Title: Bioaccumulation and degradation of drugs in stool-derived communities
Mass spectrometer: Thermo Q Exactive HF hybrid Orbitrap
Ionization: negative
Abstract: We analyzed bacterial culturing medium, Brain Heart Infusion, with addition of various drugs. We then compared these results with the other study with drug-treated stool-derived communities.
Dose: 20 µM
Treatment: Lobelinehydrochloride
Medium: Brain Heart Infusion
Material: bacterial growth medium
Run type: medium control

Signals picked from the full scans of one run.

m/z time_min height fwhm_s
136.909 2.19 1.4e5 2
268.943 2.19 1.3e5 2
205.839 2.20 1.4e6 2
207.836 2.20 1.2e6 2
193.815 2.20 1.1e6 5
302.162 2.20 4.3e5 2
253.827 2.20 3.7e5 2
473.254 2.20 2.9e5 3
261.813 2.20 2.9e5 2
257.151 2.20 2.2e5 2
401.205 2.20 2.0e5 3
285.000 2.20 1.7e5 4
376.152 2.21 1.2e6 2
227.049 2.21 9.2e5 2
188.015 2.21 8.9e5 2
545.283 2.21 8.3e5 2
230.115 2.21 8.2e5 3
338.139 2.21 6.8e5 2
324.156 2.21 5.7e5 6
414.125 2.21 5.3e5 2
344.219 2.21 4.5e5 4
125.872 2.21 3.9e5 4
98.798 2.21 3.9e5 2
228.088 2.21 3.9e5 3
230.067 2.21 3.4e5 3
374.116 2.21 3.3e5 2
221.903 2.21 2.9e5 4
426.236 2.21 2.8e5 3
98.800 2.21 2.7e5 2
201.088 2.21 2.7e5 3
320.125 2.21 2.6e5 4
133.015 2.21 2.4e5 2
192.033 2.21 2.3e5 2
315.156 2.21 2.3e5 7
180.899 2.21 2.2e5 3
295.052 2.21 2.1e5 1
261.046 2.21 1.8e5 2
402.118 2.21 1.4e6 2
180.066 2.21 1.3e6 3
350.185 2.21 1.2e6 4
302.151 2.21 1.1e6 2
256.119 2.21 1.0e6 3
392.106 2.21 1.0e6 3
463.197 2.21 1.0e6 2
259.049 2.21 9.6e5 2
427.220 2.21 9.2e5 2
592.291 2.21 7.8e5 3
266.092 2.21 7.1e5 2
380.196 2.21 6.6e5 2
197.012 2.21 6.2e5 3
338.128 2.21 5.1e5 2
602.332 2.21 4.9e5 2
234.044 2.21 4.6e5 3
482.299 2.21 4.4e5 3
166.017 2.21 4.3e5 2
360.133 2.21 3.9e5 2
407.113 2.21 3.9e5 2
285.076 2.21 3.8e5 3
469.230 2.21 3.6e5 3
465.194 2.21 3.5e5 3
254.016 2.21 3.4e5 2
333.130 2.21 3.2e5 2
289.141 2.21 3.1e5 2
292.096 2.21 3.1e5 2
594.289 2.21 2.9e5 1
413.204 2.21 2.6e5 5
127.869 2.21 2.6e5 4
384.169 2.21 2.2e5 3
301.069 2.21 2.1e5 3
160.269 2.21 2.0e5 5
83.529 2.21 2.0e5 3
146.045 2.21 2.0e5 6
475.253 2.21 1.9e5 2
293.091 2.21 1.9e5 3
185.031 2.21 1.8e5 3
491.215 2.21 1.8e5 2
175.024 2.21 1.8e5 3
308.102 2.21 1.7e5 3
564.260 2.22 1.5e6 3
177.040 2.22 9.6e5 4
687.421 2.22 9.4e5 3
159.845 2.22 6.3e5 4
164.797 2.22 6.1e5 5
557.332 2.22 5.8e5 2
210.931 2.22 5.6e5 4
94.924 2.22 5.2e5 4
183.015 2.22 4.7e5 3
127.025 2.22 4.1e5 2
230.153 2.22 4.0e5 3
272.125 2.22 3.9e5 3
72.942 2.22 3.7e5 3
111.008 2.22 3.3e5 3
87.972 2.22 3.2e5 3
319.094 2.22 3.1e5 2
116.017 2.22 3.1e5 3
227.033 2.22 3.1e5 3
269.037 2.22 2.9e5 2
185.165 2.22 2.8e5 4
168.832 2.22 2.5e5 3
219.008 2.22 2.5e5 3
66.284 2.22 2.3e5 2
320.136 2.22 2.2e5 3
74.536 2.22 2.0e5 2
66.283 2.22 2.0e5 3
83.530 2.22 2.0e5 3
172.842 2.22 1.9e5 5
161.417 2.22 1.8e5 5
157.862 2.22 1.8e5 4
74.535 2.22 1.8e5 2
104.926 2.22 1.7e5 2
172.830 2.22 1.3e5 3
427.186 2.23 1.4e6 5
290.139 2.23 9.1e5 2
417.218 2.23 8.1e5 3
453.195 2.23 7.7e5 3
92.927 2.23 5.8e5 4
326.115 2.23 4.9e5 2
651.325 2.23 4.2e5 2
164.876 2.23 3.9e5 5
328.113 2.23 3.1e5 2
254.151 2.23 3.1e5 2
483.246 2.23 3.0e5 5
274.141 2.23 2.8e5 3
170.833 2.23 2.7e5 4
236.929 2.23 2.6e5 3
264.099 2.23 2.3e5 3
360.178 2.23 2.2e5 5
134.864 2.23 2.1e5 6
172.957 2.23 1.7e5 3
155.865 2.24 7.4e5 4
372.144 2.24 5.9e5 2
332.126 2.24 5.1e5 4
70.945 2.24 4.6e5 3
261.055 2.24 3.7e5 3
140.975 2.24 3.7e5 3
136.891 2.24 3.3e5 3
455.192 2.24 2.9e5 2
270.146 2.24 2.4e5 4
370.099 2.24 2.3e5 5
374.141 2.24 1.8e5 3
301.141 2.24 1.8e5 6
329.127 2.24 1.2e6 3
153.868 2.24 9.8e5 4
134.894 2.24 9.4e5 3
368.102 2.24 5.9e5 3
327.135 2.24 5.2e5 3
142.972 2.24 3.6e5 3
316.060 2.24 1.4e5 2
82.971 2.25 1.2e6 3
174.946 2.25 5.5e5 3
251.059 2.25 5.2e5 2
215.082 2.25 4.3e5 2
195.976 2.25 3.6e5 2
279.098 2.25 3.0e5 3
132.946 2.26 7.5e5 4
373.177 2.26 4.2e5 2
290.104 2.26 3.5e5 2
212.056 2.26 2.4e5 3
154.850 2.26 1.8e5 2
114.055 2.26 1.8e5 2
315.057 2.26 1.1e6 3
200.067 2.26 8.5e5 2
221.024 2.26 8.3e5 2
162.832 2.26 8.3e5 2
328.094 2.26 8.2e5 2
160.834 2.26 7.4e5 2
362.186 2.26 7.1e5 3
170.056 2.26 6.1e5 2
238.041 2.26 6.0e5 2
488.262 2.26 5.7e5 2
334.177 2.26 5.4e5 6
228.037 2.26 3.8e5 4
423.181 2.26 3.7e5 3
330.167 2.26 3.6e5 2
231.044 2.26 2.5e5 4
451.179 2.26 1.4e5 5
247.040 2.26 1.4e5 2
369.178 2.27 1.5e6 2
182.031 2.27 1.4e6 2
207.836 2.27 1.4e6 1
252.057 2.27 1.3e6 2
245.114 2.27 1.3e6 2
117.018 2.27 1.2e6 6
231.098 2.27 8.3e5 2
300.157 2.27 7.1e5 2
301.947 2.27 7.1e5 2
231.932 2.27 6.9e5 2
429.182 2.27 6.5e5 4
527.192 2.27 6.2e5 2
370.154 2.27 5.9e5 5
407.152 2.27 5.7e5 2
152.002 2.27 5.5e5 2
442.231 2.27 5.4e5 2
247.049 2.27 5.0e5 2
239.044 2.27 4.9e5 2
316.151 2.27 4.9e5 6
357.214 2.27 4.9e5 2
209.834 2.27 4.8e5 1
322.118 2.27 4.5e5 2
198.808 2.27 4.5e5 5
425.193 2.27 4.4e5 2
254.067 2.27 4.0e5 2
132.867 2.27 3.7e5 2
462.246 2.27 3.5e5 2
352.128 2.27 3.4e5 2
368.177 2.27 3.4e5 2
252.112 2.27 3.4e5 2
449.181 2.27 3.0e5 5
320.102 2.27 2.8e5 2
386.157 2.27 2.8e5 2
406.210 2.27 2.7e5 2
245.078 2.27 2.7e5 2
266.104 2.27 2.6e5 2
217.083 2.27 2.5e5 3
309.109 2.27 2.4e5 2
88.003 2.27 2.3e5 4
183.082 2.27 2.1e5 5
139.025 2.27 2.0e5 2
285.157 2.27 1.9e5 3
328.152 2.27 1.6e5 2
140.985 2.27 1.3e5 4
466.231 2.28 6.4e5 2
457.163 2.28 4.6e5 2
215.067 2.28 4.3e5 2
112.040 2.28 2.7e5 2
159.029 2.28 2.7e5 2
348.193 2.28 2.5e5 6
351.189 2.28 2.4e5 1
373.189 2.28 1.7e5 2
443.288 2.28 1.3e5 2
314.209 2.28 9.9e5 2
95.807 2.28 3.5e5 2
158.082 2.28 3.1e5 20
95.809 2.28 2.7e5 2
133.050 2.29 1.4e6 2
406.118 2.29 1.2e6 2
238.004 2.29 1.1e6 2
130.957 2.29 1.1e6 1
407.172 2.29 8.1e5 2
180.066 2.29 6.2e5 3
360.977 2.29 5.6e5 2
210.077 2.29 5.5e5 2
165.068 2.29 5.1e5 2
240.001 2.29 4.6e5 1
208.114 2.29 4.4e5 2
116.050 2.29 4.4e5 1
249.088 2.29 3.8e5 2
415.202 2.29 2.4e5 6
94.994 2.29 2.2e5 3
163.482 2.29 1.6e5 2
312.193 2.29 1.6e5 2
184.007 2.29 1.3e5 3
371.005 2.30 1.5e6 2
291.147 2.30 1.4e6 3
467.192 2.30 1.4e6 2
120.927 2.30 6.5e5 3
551.320 2.30 5.8e5 4
241.038 2.30 4.9e5 2
310.002 2.30 4.4e5 2
405.927 2.30 2.6e5 2
62.009 2.30 2.0e5 2
417.226 2.30 1.5e6 2
499.918 2.30 6.2e5 2
454.967 2.30 4.5e5 2
257.162 2.30 3.4e5 3
238.131 2.30 2.9e5 2
342.178 2.30 2.6e5 2
538.929 2.30 1.5e5 2
397.246 2.31 1.1e6 4
184.072 2.31 7.6e5 4
431.230 2.31 6.6e5 2
242.078 2.31 5.3e5 2
337.152 2.31 4.3e5 2
410.170 2.31 4.2e5 3
583.879 2.31 4.1e5 2
333.123 2.31 4.0e5 1
288.084 2.31 3.5e5 2
372.813 2.31 2.9e5 3
300.135 2.31 2.2e5 2
384.155 2.31 2.2e5 3
257.068 2.31 1.7e5 2
392.194 2.31 1.5e5 2
600.352 2.31 1.2e5 2
291.099 2.32 1.1e6 2
363.179 2.32 1.0e6 2
247.112 2.32 8.1e5 2
381.972 2.32 6.8e5 2
425.205 2.32 5.3e5 3
409.184 2.32 5.2e5 2
196.072 2.32 2.4e5 4
288.851 2.32 2.3e5 5
375.060 2.32 1.9e5 2
279.084 2.32 1.8e5 1
456.774 2.32 1.4e5 3
261.124 2.32 1.4e6 3
464.805 2.32 1.3e6 3
299.138 2.32 9.2e5 2
548.767 2.32 8.9e5 2
550.765 2.32 4.7e5 3
214.919 2.32 4.1e5 2
465.933 2.32 3.7e5 2
549.895 2.32 3.5e5 2
370.815 2.32 3.3e5 4
633.856 2.32 2.7e5 1
634.727 2.32 2.7e5 2
454.777 2.32 2.2e5 3
345.086 2.32 1.9e5 4
153.032 2.32 1.8e5 2
439.220 2.32 1.8e5 4
538.738 2.32 1.6e5 3
383.970 2.32 1.4e5 2
800.652 2.32 1.3e5 2
718.689 2.32 1.3e5 3
540.736 2.32 1.3e5 3
295.141 2.32 1.3e5 2
632.728 2.33 4.8e5 3
200.067 2.33 4.5e5 3
170.057 2.33 2.9e5 3
224.115 2.33 2.8e5 2
468.148 2.33 2.3e5 3
176.092 2.33 2.0e5 3
282.156 2.33 1.9e5 3
197.066 2.34 8.2e5 5
293.151 2.34 5.9e5 5
243.062 2.34 5.7e5 3
332.165 2.34 4.3e5 3
429.218 2.34 4.1e5 5
196.947 2.34 2.3e5 5
211.082 2.34 1.6e5 4
389.194 2.34 1.6e5 4
318.158 2.35 1.1e6 2
311.102 2.35 9.5e5 3
364.163 2.35 3.0e5 2
233.104 2.35 1.6e5 7
310.151 2.35 7.9e5 3
287.173 2.35 5.0e5 2
333.178 2.35 4.9e5 2
124.040 2.35 2.4e5 13
395.063 2.35 1.5e5 3
210.125 2.36 7.9e5 2
190.928 2.36 7.0e5 10
101.023 2.36 5.8e5 2
146.938 2.36 4.0e5 10
237.099 2.36 3.4e5 2
130.058 2.36 2.4e5 3
228.137 2.36 2.1e5 3
379.209 2.36 1.6e5 2
330.204 2.37 1.4e6 3
357.215 2.37 4.8e5 3
185.045 2.37 3.3e5 2
362.176 2.37 2.5e5 2
424.122 2.37 1.6e5 2
421.222 2.37 1.6e5 2
165.022 2.37 1.5e5 3
239.078 2.37 1.4e5 2
260.071 2.37 1.3e5 3
161.045 2.38 1.4e6 3
113.024 2.38 1.2e6 3
265.989 2.38 1.1e6 2
527.248 2.38 1.0e6 2
71.013 2.38 8.7e5 3
143.034 2.38 7.4e5 3
210.088 2.38 6.6e5 2
101.024 2.38 6.4e5 2
361.107 2.38 6.0e5 3
360.131 2.38 5.3e5 2
364.188 2.38 4.6e5 3
491.194 2.38 4.5e5 2
360.099 2.38 4.4e5 2
348.160 2.38 4.4e5 3
480.257 2.38 4.1e5 2
267.986 2.38 4.0e5 2
448.230 2.38 4.0e5 2
401.241 2.38 3.9e5 2
334.178 2.38 3.2e5 2
194.012 2.38 3.1e5 2
172.061 2.38 2.7e5 2
317.021 2.38 2.6e5 2
272.125 2.38 2.6e5 3
128.071 2.38 2.5e5 3
240.099 2.38 2.3e5 2
454.268 2.38 2.3e5 3
180.899 2.38 2.3e5 3
274.023 2.38 2.2e5 3
399.189 2.38 2.1e5 2
385.246 2.38 1.9e5 2
149.045 2.38 1.9e5 3
279.099 2.38 1.8e5 2
94.980 2.38 1.7e5 3
289.141 2.38 1.7e5 2
346.162 2.38 1.7e5 2
263.117 2.38 1.6e5 2
218.103 2.38 1.5e5 3
231.992 2.38 1.5e5 2
123.056 2.38 1.5e5 1
85.029 2.38 1.4e5 2
171.077 2.38 1.4e5 3
230.012 2.38 1.3e5 2
477.284 2.38 1.3e5 2
362.136 2.38 1.3e5 3
